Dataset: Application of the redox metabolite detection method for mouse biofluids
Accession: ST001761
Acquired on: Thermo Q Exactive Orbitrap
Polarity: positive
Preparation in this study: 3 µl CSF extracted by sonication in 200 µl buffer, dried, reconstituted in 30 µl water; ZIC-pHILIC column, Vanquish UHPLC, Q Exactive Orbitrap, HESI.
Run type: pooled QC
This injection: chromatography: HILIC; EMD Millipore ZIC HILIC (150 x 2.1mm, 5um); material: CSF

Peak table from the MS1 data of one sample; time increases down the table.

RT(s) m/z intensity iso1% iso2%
1167 143.154 2.3e4 - -
1169 604.794 5.3e4 - -
1169 659.776 3.3e4 - -
1169 838.716 2.8e4 - -
1169 528.855 2.6e4 - -
1169 142.086 2.2e4 - -
1169 121.101 2.1e4 - -
1170 316.188 5.3e4 - -
1170 689.772 5.1e4 - -
1170 678.781 4.1e4 - -
1170 542.320 3.2e4 - -
1170 743.743 2.6e4 - -
1170 177.112 2.1e4 - -
1172 413.859 3.6e4 - -
1172 655.765 2.8e4 - -
1172 825.755 2.8e4 - -
1172 169.949 2.4e4 - -
1172 739.311 2.4e4 - -
1172 128.962 2.0e4 - -
1172 132.102 1.8e4 - -
1173 276.914 5.7e4 - -
1173 800.810 5.3e4 - -
1173 444.851 4.6e4 - -
1173 213.146 4.3e4 - -
1173 853.791 4.1e4 - -
1173 939.746 3.4e4 - -
1173 550.813 3.1e4 - -
1173 234.905 2.6e4 - -
1173 772.283 2.3e4 - -
1173 154.086 2.2e4 - -
1175 497.855 4.3e4 - -
1175 647.780 4.1e4 - -
1175 796.725 3.8e4 - -
1175 930.728 3.5e4 - -
1175 425.286 2.8e4 - -
1175 593.830 2.8e4 - -
1175 128.992 2.6e4 - -
1175 615.310 2.4e4 - -
1175 876.274 1.9e4 - -
1175 157.086 1.7e4 - -
